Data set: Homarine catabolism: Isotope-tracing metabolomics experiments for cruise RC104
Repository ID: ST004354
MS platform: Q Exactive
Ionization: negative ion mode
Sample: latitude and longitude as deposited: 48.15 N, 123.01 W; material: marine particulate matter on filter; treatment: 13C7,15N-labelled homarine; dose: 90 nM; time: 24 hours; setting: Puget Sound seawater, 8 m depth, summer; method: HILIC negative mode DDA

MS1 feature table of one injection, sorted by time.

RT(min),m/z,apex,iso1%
0.54,161.082,1.8e4,-
0.54,119.060,1.6e4,-
0.54,110.043,1.3e4,-
0.54,84.027,1.1e4,-
0.58,145.051,8.9e4,-
0.58,130.040,4.9e4,-
0.58,131.035,4.9e4,-
0.58,122.035,3.8e4,-
0.58,171.067,3.6e4,-
0.58,90.008,2.1e4,-
0.58,156.056,1.7e4,-
0.58,198.078,1.6e4,-
0.58,119.024,1.3e4,-
0.58,172.062,1.2e4,-
0.61,61.017,8.6e4,-
0.61,92.024,8.4e4,-
0.61,107.043,5.2e4,-
0.61,133.051,4.9e4,-
0.61,118.040,3.4e4,-
0.61,159.067,2.9e4,-
0.61,160.051,1.2e4,-
0.61,147.019,1.2e4,-
0.63,87.007,1.3e4,-
0.65,61.998,3.0e4,-
0.65,61.005,1.3e4,-
0.65,130.930,1.2e4,-
0.69,212.019,2.3e4,-
0.72,246.929,1.4e4,-
0.73,141.000,7.0e4,-
0.73,134.864,1.1e4,-
0.76,211.912,4.0e4,-
0.76,212.238,1.9e4,-
0.78,212.131,3.7e4,-
0.78,212.026,1.7e4,-
0.80,157.011,1.5e4,-
0.80,474.285,1.3e4,-
0.80,165.077,1.3e4,-
0.80,62.999,1.3e4,-
0.82,90.008,2.5e4,-
0.82,133.039,1.5e4,-
0.82,162.077,1.2e4,-
0.84,61.017,7.9e4,-
0.84,138.940,1.9e4,-
0.84,96.987,1.3e4,-
0.86,65.013,5.1e4,-
0.86,163.061,3.4e4,-
0.86,76.987,2.3e4,-
0.86,107.037,1.4e4,-
0.86,143.914,1.2e4,-
0.88,131.035,3.4e4,-
0.88,156.942,1.7e4,-
0.88,107.933,1.6e4,-
0.90,121.028,2.5e4,-
0.92,310.877,2.9e4,-
0.92,440.860,1.2e4,-
0.92,157.010,1.2e4,-
0.95,212.025,1.8e4,-
0.95,212.124,1.7e4,-
0.97,115.006,1.2e4,-
0.99,212.132,3.3e4,-
0.99,61.013,2.0e4,-
1.01,211.912,4.4e4,-
1.01,182.930,2.1e4,-
1.01,178.933,1.1e4,-
1.02,66.008,2.4e4,-
1.02,96.910,2.0e4,-
1.02,94.003,1.4e4,-
1.04,166.956,7.6e4,-
1.04,61.001,7.4e4,-
1.04,110.035,4.4e4,-
1.04,61.004,1.5e4,-
1.07,160.948,2.6e4,-
1.07,194.905,1.5e4,-
1.07,115.002,1.3e4,-
1.09,139.974,2.5e4,-
1.09,312.011,1.9e4,-
1.09,212.362,1.2e4,-
1.11,334.896,4.4e4,-
1.11,250.036,1.6e4,-
1.11,133.943,1.3e4,-
1.14,294.903,5.9e4,-
1.14,129.054,1.4e4,-
1.14,104.024,1.3e4,-
1.14,135.035,1.2e4,-
1.16,96.987,1.4e4,-
1.16,145.970,1.3e4,-
1.17,212.874,6.4e4,-
1.17,211.278,6.3e4,-
1.17,204.912,5.3e4,-
1.17,244.905,3.7e4,-
1.17,416.841,1.5e4,-
1.17,144.056,1.4e4,-
1.19,134.035,4.0e4,-
1.22,400.867,3.7e4,-
1.24,297.153,1.7e4,-
1.24,216.075,1.2e4,-
1.26,350.870,2.0e4,-
1.29,429.072,3.5e4,-
1.29,61.998,3.2e4,-
1.29,503.253,2.1e4,-
1.29,415.057,2.0e4,-
1.31,365.060,7.1e4,-
1.31,268.983,2.0e4,-
1.31,312.972,1.6e4,-
1.33,379.076,2.6e4,-
1.33,235.100,1.5e4,-
1.35,362.969,2.5e4,-
1.35,318.979,1.9e4,-
1.35,233.085,1.5e4,-
1.35,265.148,1.4e4,-
1.35,417.022,1.4e4,-
1.35,253.217,1.2e4,-
1.35,184.007,1.2e4,-
1.38,315.063,7.0e4,-
1.38,287.032,6.0e4,-
1.38,61.036,3.6e4,-
1.38,353.010,1.7e4,-
1.38,318.215,1.5e4,-
1.38,115.006,1.3e4,-
1.40,387.169,6.8e4,-
1.40,445.211,5.0e4,-
1.40,236.096,3.5e4,-
1.40,249.186,3.2e4,-
1.40,225.185,2.1e4,-
1.40,331.058,2.0e4,-
1.40,95.984,1.8e4,-
1.40,145.982,1.4e4,-
1.40,443.088,1.4e4,-
1.40,239.128,1.4e4,-
1.42,287.165,3.5e4,-
1.42,293.212,2.6e4,-
1.42,313.180,2.0e4,-
1.44,317.212,6.0e4,-
1.44,251.051,2.2e4,-
1.44,269.139,1.4e4,-
1.44,213.185,1.2e4,-
1.44,227.180,1.1e4,-
1.47,269.212,5.5e4,-
1.47,329.127,5.3e4,-
1.47,261.149,4.8e4,-
1.47,347.186,3.9e4,-
1.47,203.013,2.6e4,-
1.47,273.186,2.1e4,-
1.47,567.265,1.6e4,-
1.47,207.138,1.3e4,-
1.49,162.981,9.0e4,-
1.49,331.191,5.5e4,-
1.49,197.154,4.2e4,-
1.49,185.154,3.8e4,-
1.49,401.087,3.6e4,-
1.49,247.133,2.7e4,-
1.49,359.222,2.4e4,-
1.49,241.180,2.0e4,-
1.49,139.016,1.7e4,-
1.49,171.009,1.6e4,-
1.49,343.155,1.5e4,-
1.51,265.181,7.1e4,-
1.51,131.035,7.0e4,-
1.51,107.043,6.3e4,-
1.51,118.040,5.6e4,-
1.51,133.051,5.3e4,-
1.51,121.051,5.3e4,-
1.51,130.040,5.0e4,-
1.51,107.024,4.8e4,-
1.51,148.050,4.7e4,-
1.51,171.067,4.4e4,-
1.51,449.202,4.3e4,-
1.51,157.051,4.3e4,-
1.51,159.067,4.0e4,-
1.51,206.078,3.8e4,-
1.51,118.991,3.6e4,-
1.51,249.149,3.5e4,-
1.51,90.008,3.0e4,-
1.51,179.070,2.9e4,-
1.51,144.056,2.5e4,-
1.51,245.154,2.3e4,-
1.51,235.133,1.9e4,-
1.51,172.062,1.6e4,-
1.51,317.042,1.6e4,-
1.51,211.786,1.2e4,-
1.51,117.019,1.1e4,-
1.54,225.112,3.0e4,-
1.54,73.028,3.0e4,-
1.54,315.196,2.5e4,-
1.54,375.217,2.1e4,-
1.54,213.149,2.1e4,-
1.54,167.107,2.1e4,-
1.54,309.170,1.9e4,-
1.54,207.066,1.8e4,-
1.54,323.222,1.4e4,-
1.54,193.123,1.3e4,-
1.54,169.122,1.3e4,-
1.54,301.144,1.2e4,-
1.54,289.144,1.2e4,-
1.54,61.002,1.2e4,-
1.56,141.000,7.2e4,-
1.56,173.005,6.0e4,-
1.56,283.191,5.2e4,-
1.56,309.207,3.5e4,33
1.56,61.998,2.8e4,-
1.56,303.160,2.7e4,-
1.56,321.170,2.6e4,-
1.56,288.997,1.7e4,-
1.56,211.066,1.6e4,-
1.56,373.201,1.3e4,-
1.58,279.160,7.8e4,22
1.58,173.117,7.6e4,-
1.58,313.144,2.9e4,-
1.58,187.133,2.6e4,-
1.58,221.081,2.3e4,-
1.58,129.015,2.3e4,-
1.58,294.179,2.0e4,-
1.58,243.196,1.7e4,-
1.58,275.129,1.5e4,-
1.60,165.091,5.3e4,-
1.60,281.175,4.1e4,-
1.60,199.097,3.6e4,-
1.60,221.118,3.3e4,-
1.60,253.144,2.2e4,-
1.60,319.155,1.9e4,-
1.60,345.170,1.7e4,-
1.60,505.228,1.6e4,-
1.60,333.170,1.5e4,-
1.60,391.212,1.3e4,-
1.60,379.176,1.3e4,-
1.60,317.139,1.3e4,-
1.60,114.935,1.2e4,-
1.62,271.086,4.7e4,-
1.62,277.144,3.1e4,-
1.62,177.091,3.0e4,-
1.62,363.181,2.4e4,-
1.62,225.007,2.3e4,-
1.62,331.155,1.6e4,-
1.62,349.165,1.6e4,-
1.62,348.189,1.4e4,-
1.62,261.113,1.2e4,-
1.65,207.102,3.7e4,-
1.65,329.175,2.8e4,-
1.65,199.133,2.1e4,-
1.65,350.205,1.8e4,-
1.65,237.149,1.5e4,-
1.65,241.144,1.3e4,-
1.65,329.139,1.3e4,-
1.67,173.022,5.5e4,-
1.67,153.091,4.0e4,-
1.67,163.061,3.9e4,-
1.67,377.233,3.3e4,-
1.67,173.082,2.6e4,-
1.67,165.040,2.5e4,-
1.67,162.066,2.4e4,-
1.67,119.060,1.9e4,-
1.67,116.024,1.9e4,-
1.67,165.055,1.9e4,-
1.67,297.170,1.8e4,-
1.67,175.062,1.7e4,-
1.67,265.144,1.6e4,-
1.67,215.165,1.6e4,-
1.67,123.019,1.3e4,-
1.69,61.017,6.5e4,-
1.69,179.034,5.0e4,-
1.69,223.133,4.2e4,-
1.69,289.129,1.6e4,-
1.69,201.112,1.6e4,-
1.69,119.010,1.3e4,-
1.69,155.107,1.2e4,-
1.71,212.019,2.9e4,-
1.71,295.155,2.1e4,-
1.71,285.207,1.6e4,-
1.71,263.129,1.5e4,-
1.71,459.187,1.2e4,-
1.73,375.166,2.1e4,-
1.73,146.071,1.9e4,-
1.73,121.039,1.8e4,-
1.73,144.056,1.8e4,-
1.73,96.987,1.7e4,-
1.73,163.112,1.4e4,-
1.73,99.924,1.3e4,-
1.76,159.006,5.9e4,-
1.76,141.091,2.2e4,-
1.76,195.102,2.0e4,-
1.76,241.108,1.6e4,-
1.76,315.160,1.6e4,-
1.76,505.192,1.5e4,-
1.76,339.181,1.4e4,-
1.76,327.217,1.3e4,-
1.78,165.018,2.2e4,-
1.78,193.050,2.1e4,-
1.78,212.026,1.8e4,-
1.78,159.025,1.7e4,-
1.78,337.165,1.6e4,-
1.78,222.157,1.5e4,-
1.78,419.207,1.5e4,-
1.78,195.029,1.5e4,-
1.78,371.134,1.5e4,-
1.78,279.123,1.4e4,-
1.81,323.186,4.2e4,22
1.81,365.196,4.1e4,-
1.81,157.010,3.5e4,-
1.81,193.013,1.8e4,-
1.81,61.013,1.6e4,-
1.81,361.165,1.3e4,-
1.81,293.139,1.3e4,-
1.81,253.108,1.2e4,-
1.83,325.202,3.8e4,-
1.83,197.081,3.6e4,-
1.83,225.076,1.9e4,-
1.83,381.191,1.6e4,-
1.83,134.864,1.4e4,-
1.83,393.228,1.3e4,-
1.83,63.991,1.2e4,-
1.85,242.176,7.3e4,15
1.85,141.000,7.2e4,-
1.85,243.171,6.5e4,14
1.85,211.912,5.0e4,-
1.85,277.155,3.0e4,-
1.85,212.238,2.9e4,-
1.85,207.029,1.6e4,-
1.85,239.092,1.6e4,-
1.85,421.171,1.2e4,-
1.87,112.984,7.8e4,-
1.87,212.236,3.5e4,-
1.87,329.124,3.4e4,-
1.87,147.084,3.3e4,-
1.87,209.118,2.1e4,-
1.87,71.013,1.4e4,-
1.87,182.930,1.3e4,-
1.89,185.027,5.6e4,-
1.89,122.035,2.7e4,-
1.89,261.127,2.2e4,-
1.89,159.066,2.2e4,-
1.89,201.149,1.7e4,-
1.89,115.039,1.4e4,-
1.89,149.096,1.2e4,-
1.89,160.014,1.1e4,-
1.92,139.075,1.7e4,-
1.92,291.160,1.7e4,-
1.92,287.113,1.6e4,-
1.92,237.113,1.2e4,-
1.92,79.956,1.1e4,-
1.94,61.001,8.4e4,-
1.94,227.092,7.4e4,-
1.94,179.034,5.7e4,-
1.94,212.017,3.8e4,-
1.94,145.086,3.2e4,-
1.94,163.075,2.6e4,-
1.94,136.003,2.2e4,-
1.94,197.118,2.0e4,-
1.96,224.984,3.4e4,-
1.96,111.044,1.7e4,-
1.96,94.037,1.3e4,-
1.96,113.034,1.1e4,-
1.99,61.115,8.0e4,-
1.99,141.000,7.6e4,-
1.99,211.279,4.9e4,-
1.99,125.060,3.0e4,-
1.99,137.060,1.6e4,-
1.99,107.049,1.4e4,-
2.01,255.087,2.6e4,-
2.01,337.330,1.4e4,-
2.03,171.102,8.7e4,17
2.03,159.084,2.9e4,-
2.03,263.140,2.6e4,-
2.03,108.019,2.0e4,-
2.03,117.091,1.4e4,-
2.03,209.081,1.2e4,-
2.06,229.155,7.2e4,-
2.06,145.051,5.1e4,-
2.06,185.117,2.4e4,-
2.06,217.041,2.3e4,-
2.06,167.070,2.3e4,-
2.06,180.033,2.1e4,-
2.06,223.097,1.4e4,-
2.06,228.160,1.3e4,-
2.08,138.018,4.9e4,-
2.08,330.203,1.4e4,-
2.08,114.934,1.3e4,-
2.10,129.054,4.7e4,-
2.10,514.323,3.3e4,-
2.10,375.129,2.8e4,-
2.10,212.027,1.7e4,-
2.10,243.087,1.1e4,-
2.12,163.039,3.3e4,-
2.12,367.212,3.1e4,-
2.12,199.006,3.0e4,-
2.12,379.115,2.5e4,-
2.12,300.192,2.3e4,-
2.12,213.963,2.0e4,-
2.12,223.061,2.0e4,-
2.12,128.034,1.6e4,-
2.12,273.098,1.3e4,-
2.14,171.011,3.7e4,-
2.14,360.239,2.4e4,-
2.14,189.112,1.8e4,-
2.14,123.080,1.3e4,-
2.14,152.034,1.2e4,-
2.14,337.150,1.2e4,-
2.17,193.107,6.2e4,-
2.17,305.124,5.0e4,-
2.17,61.003,1.7e4,-
2.17,132.019,1.5e4,-
